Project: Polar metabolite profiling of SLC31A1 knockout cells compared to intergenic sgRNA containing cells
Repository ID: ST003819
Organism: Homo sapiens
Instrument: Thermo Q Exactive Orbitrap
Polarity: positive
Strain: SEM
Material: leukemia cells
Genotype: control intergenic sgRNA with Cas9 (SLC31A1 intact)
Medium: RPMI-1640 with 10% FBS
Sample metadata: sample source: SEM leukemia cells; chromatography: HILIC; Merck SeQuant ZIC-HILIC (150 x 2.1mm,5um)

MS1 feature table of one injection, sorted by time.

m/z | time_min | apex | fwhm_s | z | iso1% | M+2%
305.156 | 2.25 | 3.4e5 | 7 | - | - | -
284.132 | 2.25 | 3.4e5 | 5 | - | - | -
156.138 | 2.25 | 3.1e5 | 17 | - | - | -
387.173 | 2.25 | 2.9e5 | 12 | - | - | -
369.162 | 2.25 | 2.8e5 | 22 | - | - | -
169.072 | 2.25 | 2.7e5 | 32 | - | - | -
153.102 | 2.25 | 2.7e5 | 15 | - | - | -
145.072 | 2.25 | 2.4e5 | 6 | - | - | -
186.112 | 2.25 | 2.4e5 | 14 | - | - | -
271.115 | 2.25 | 2.1e5 | 10 | - | - | -
200.145 | 2.25 | 2.1e5 | 5 | - | - | -
441.194 | 2.25 | 2.1e5 | 9 | - | - | -
347.185 | 2.25 | 2.1e5 | 9 | - | - | -
136.076 | 2.25 | 1.7e5 | 15 | - | - | -
295.165 | 2.25 | 1.7e5 | 5 | - | - | -
212.128 | 2.25 | 1.6e5 | 14 | - | - | -
149.096 | 2.25 | 1.4e5 | 9 | - | - | -
213.160 | 2.25 | 1.4e5 | 41 | - | - | -
198.149 | 2.27 | 1.1e6 | 6 | - | - | -
365.008 | 2.27 | 8.3e5 | 16 | - | - | -
184.170 | 2.27 | 7.9e5 | 10 | - | - | -
137.071 | 2.27 | 7.3e5 | 10 | - | - | -
367.005 | 2.27 | 5.5e5 | 16 | - | - | -
287.232 | 2.27 | 5.1e5 | 6 | - | - | -
357.162 | 2.27 | 4.2e5 | 8 | - | - | -
125.107 | 2.27 | 3.6e5 | 15 | - | - | -
355.147 | 2.27 | 3.6e5 | 8 | - | - | -
267.170 | 2.27 | 3.3e5 | 8 | - | - | -
227.988 | 2.27 | 3.0e5 | 6 | - | - | -
258.170 | 2.27 | 2.6e5 | 12 | - | - | -
346.183 | 2.27 | 2.5e5 | 10 | - | - | -
429.195 | 2.27 | 2.4e5 | 8 | - | - | -
183.113 | 2.27 | 2.3e5 | 24 | - | - | -
484.035 | 2.27 | 2.2e5 | 6 | - | - | -
334.183 | 2.27 | 2.2e5 | 15 | - | - | -
473.221 | 2.27 | 2.1e5 | 15 | - | - | -
128.107 | 2.27 | 2.0e5 | 17 | - | - | -
261.108 | 2.27 | 2.0e5 | 5 | - | - | -
140.107 | 2.27 | 1.7e5 | 19 | - | - | -
289.085 | 2.27 | 1.6e5 | 10 | - | - | -
313.136 | 2.27 | 1.6e5 | 7 | - | - | -
377.188 | 2.27 | 1.6e5 | 19 | - | - | -
206.124 | 2.27 | 1.5e5 | 6 | - | - | -
184.133 | 2.27 | 1.4e5 | 52 | - | - | -
461.221 | 2.27 | 1.3e5 | 37 | - | - | -
427.179 | 2.27 | 1.3e5 | 19 | - | - | -
213.123 | 2.27 | 1.3e5 | 7 | - | - | -
227.091 | 2.29 | 3.8e5 | 9 | - | - | -
114.066 | 2.29 | 2.1e5 | 32 | - | - | -
130.123 | 2.29 | 1.9e5 | 59 | - | - | -
197.128 | 2.29 | 1.9e5 | 10 | - | - | -
137.082 | 2.31 | 1.0e6 | 5 | - | - | -
112.087 | 2.31 | 8.9e5 | 7 | - | - | -
126.066 | 2.31 | 6.5e5 | 8 | - | - | -
98.071 | 2.31 | 6.5e5 | 8 | - | - | -
154.097 | 2.31 | 5.8e5 | 5 | - | - | -
156.077 | 2.31 | 5.6e5 | 6 | - | - | -
179.093 | 2.31 | 5.6e5 | 5 | - | - | -
151.098 | 2.31 | 5.4e5 | 6 | - | - | -
155.093 | 2.31 | 5.1e5 | 6 | - | - | -
152.082 | 2.31 | 4.9e5 | 6 | - | - | -
138.066 | 2.31 | 4.8e5 | 6 | - | - | -
136.087 | 2.31 | 4.7e5 | 6 | - | - | -
169.108 | 2.31 | 4.2e5 | 5 | - | - | -
165.077 | 2.31 | 4.2e5 | 5 | - | - | -
167.093 | 2.31 | 4.1e5 | 6 | - | - | -
193.108 | 2.31 | 4.0e5 | 5 | - | - | -
170.092 | 2.31 | 3.8e5 | 6 | - | - | -
110.071 | 2.31 | 3.8e5 | 7 | - | - | -
123.066 | 2.31 | 3.7e5 | 32 | - | - | -
141.077 | 2.31 | 3.6e5 | 6 | - | - | -
181.108 | 2.31 | 3.6e5 | 5 | - | - | -
102.066 | 2.31 | 3.5e5 | 9 | - | - | -
194.104 | 2.31 | 3.4e5 | 6 | - | - | -
195.088 | 2.31 | 3.3e5 | 9 | - | - | -
149.082 | 2.31 | 3.2e5 | 6 | - | - | -
208.119 | 2.31 | 3.2e5 | 9 | - | - | -
191.092 | 2.31 | 3.2e5 | 6 | - | - | -
209.103 | 2.31 | 3.1e5 | 5 | - | - | -
124.051 | 2.31 | 3.0e5 | 7 | - | - | -
163.098 | 2.31 | 3.0e5 | 5 | - | - | -
197.103 | 2.31 | 2.9e5 | 5 | - | - | -
153.077 | 2.31 | 2.7e5 | 6 | - | - | -
142.061 | 2.31 | 2.7e5 | 10 | - | - | -
139.098 | 2.31 | 2.6e5 | 6 | - | - | -
206.103 | 2.31 | 2.5e5 | 5 | - | - | -
165.113 | 2.31 | 2.5e5 | 79 | - | - | -
131.081 | 2.31 | 2.5e5 | 15 | - | - | -
220.119 | 2.31 | 2.5e5 | 5 | - | - | -
175.098 | 2.31 | 2.4e5 | 9 | - | - | -
164.093 | 2.31 | 2.4e5 | 12 | - | - | -
176.093 | 2.31 | 2.4e5 | 8 | - | - | -
168.077 | 2.31 | 2.4e5 | 5 | - | - | -
128.082 | 2.31 | 2.4e5 | 14 | - | - | -
171.088 | 2.31 | 2.3e5 | 12 | - | - | -
232.119 | 2.31 | 2.2e5 | 13 | - | - | -
126.103 | 2.31 | 2.1e5 | 15 | - | - | -
178.109 | 2.31 | 2.1e5 | 10 | - | - | -
129.066 | 2.31 | 2.1e5 | 9 | - | - | -
183.088 | 2.31 | 2.0e5 | 10 | - | - | -
164.082 | 2.31 | 2.0e5 | 10 | - | - | -
211.119 | 2.31 | 2.0e5 | 7 | - | - | -
142.097 | 2.31 | 2.0e5 | 12 | - | - | -
113.071 | 2.31 | 2.0e5 | 10 | - | - | -
144.077 | 2.31 | 2.0e5 | 6 | - | - | -
182.092 | 2.31 | 1.8e5 | 10 | - | - | -
116.082 | 2.31 | 1.7e5 | 10 | - | - | -
158.092 | 2.31 | 1.6e5 | 12 | - | - | -
130.097 | 2.31 | 1.6e5 | 7 | - | - | -
145.097 | 2.31 | 1.5e5 | 13 | - | - | -
198.099 | 2.31 | 1.5e5 | 12 | - | - | -
210.099 | 2.31 | 1.5e5 | 9 | - | - | -
218.103 | 2.31 | 1.5e5 | 10 | - | - | -
148.087 | 2.31 | 1.4e5 | 19 | - | - | -
212.149 | 2.33 | 2.6e5 | 13 | - | - | -
177.112 | 2.33 | 2.3e5 | 14 | - | - | -
760.609 | 2.33 | 1.5e5 | 13 | - | - | -
159.113 | 2.33 | 1.5e5 | 10 | - | - | -
139.123 | 2.34 | 3.5e5 | 15 | - | - | -
133.086 | 2.34 | 3.1e5 | 13 | - | - | -
87.623 | 2.36 | 3.4e5 | 34 | - | - | -
336.064 | 2.36 | 1.1e5 | 13 | - | - | -
139.087 | 2.38 | 2.9e5 | 17 | - | - | -
174.112 | 2.38 | 1.4e5 | 33 | - | - | -
212.106 | 2.38 | 1.1e5 | 15 | - | - | -
193.049 | 2.38 | 1.1e5 | 7 | - | - | -
141.066 | 2.40 | 3.5e5 | 14 | - | - | -
195.076 | 2.40 | 2.9e5 | 17 | - | - | -
213.087 | 2.40 | 2.8e5 | 13 | - | - | -
117.066 | 2.40 | 2.7e5 | 12 | - | - | -
241.203 | 2.40 | 2.5e5 | 35 | - | - | -
168.069 | 2.40 | 2.3e5 | 98 | - | - | -
155.118 | 2.40 | 1.7e5 | 38 | - | - | -
218.081 | 2.40 | 1.7e5 | 12 | - | - | -
190.098 | 2.40 | 1.6e5 | 10 | - | - | -
199.096 | 2.40 | 1.6e5 | 29 | - | - | -
227.128 | 2.40 | 1.5e5 | 33 | - | - | -
160.076 | 2.40 | 1.2e5 | 12 | - | - | -
133.076 | 2.40 | 1.1e5 | 13 | - | - | -
675.541 | 2.40 | 1.0e5 | 17 | - | - | -
154.050 | 2.42 | 4.7e5 | 14 | - | - | -
332.330 | 2.42 | 1.5e5 | 35 | - | - | -
197.081 | 2.44 | 4.1e5 | 12 | - | - | -
124.076 | 2.44 | 3.9e5 | 14 | - | - | -
121.076 | 2.44 | 3.8e5 | 12 | - | - | -
214.107 | 2.44 | 3.7e5 | 16 | - | - | -
199.071 | 2.46 | 1.7e5 | 9 | - | - | -
171.185 | 2.46 | 1.2e5 | 34 | - | - | -
222.052 | 2.48 | 8.6e5 | 10 | - | - | -
149.071 | 2.48 | 6.1e5 | 15 | - | - | -
85.076 | 2.48 | 5.5e5 | 10 | - | - | -
198.052 | 2.48 | 4.9e5 | 10 | - | - | -
169.133 | 2.48 | 4.2e5 | 16 | - | - | -
147.080 | 2.48 | 1.8e5 | 82 | - | - | -
151.073 | 2.48 | 1.5e5 | 16 | - | - | -
227.175 | 2.48 | 1.4e5 | 15 | - | - | -
136.039 | 2.50 | 2.5e5 | 16 | - | - | -
138.091 | 2.54 | 6.0e5 | 14 | - | - | -
162.055 | 2.54 | 6.0e5 | 13 | - | - | -
173.136 | 2.54 | 3.8e5 | 17 | - | - | -
172.097 | 2.54 | 2.0e5 | 30 | - | - | -
273.130 | 2.54 | 1.2e5 | 14 | - | - | -
177.066 | 2.54 | 1.1e5 | 16 | - | - | -
85.039 | 2.54 | 1.1e5 | 27 | - | - | -
204.123 | 2.54 | 1.0e5 | 24 | - | - | -
256.081 | 2.56 | 6.5e5 | 10 | - | - | -
239.055 | 2.56 | 4.8e5 | 10 | - | - | -
245.138 | 2.56 | 2.1e5 | 33 | - | - | -
263.139 | 2.56 | 1.1e5 | 20 | - | - | -
187.082 | 2.58 | 1.7e5 | 24 | - | - | -
185.092 | 2.60 | 3.9e5 | 16 | - | - | -
227.055 | 2.60 | 1.8e5 | 13 | - | - | -
261.037 | 2.60 | 1.2e5 | 9 | - | - | -
304.299 | 2.60 | 1.2e5 | 45 | - | - | -
220.133 | 2.60 | 1.1e5 | 108 | - | - | -
103.086 | 2.62 | 5.7e5 | 7 | - | - | -
157.072 | 2.62 | 2.3e5 | 22 | - | - | -
172.072 | 2.62 | 1.9e5 | 38 | - | - | -
202.144 | 2.62 | 1.7e5 | 23 | - | - | -
469.201 | 2.62 | 1.1e5 | 38 | - | - | -
413.079 | 2.62 | 1.1e5 | 20 | - | - | -
208.016 | 2.63 | 1.1e6 | 15 | 1 | 10 | 29
423.128 | 2.63 | 7.2e5 | 16 | 1 | 22 | -
127.050 | 2.63 | 2.3e5 | 15 | - | - | -
165.048 | 2.63 | 1.9e5 | 13 | - | - | -
116.016 | 2.63 | 1.7e5 | 9 | - | - | -
168.123 | 2.65 | 6.1e5 | 10 | - | - | -
89.060 | 2.65 | 3.4e5 | 12 | - | - | -
182.045 | 2.65 | 3.2e5 | 17 | - | - | -
229.154 | 2.65 | 2.7e5 | 45 | - | - | -
397.154 | 2.65 | 2.6e5 | 20 | - | - | -
142.086 | 2.65 | 2.6e5 | 86 | - | - | -
198.112 | 2.65 | 1.7e5 | 104 | - | - | -
299.951 | 2.65 | 1.6e5 | 17 | - | - | -
170.045 | 2.67 | 4.1e5 | 15 | - | - | -
194.081 | 2.67 | 3.5e5 | 17 | - | - | -
188.055 | 2.67 | 1.8e5 | 21 | - | - | -
445.109 | 2.67 | 1.7e5 | 14 | - | - | -
191.081 | 2.67 | 1.3e5 | 10 | - | - | -
199.144 | 2.67 | 1.0e5 | 27 | - | - | -
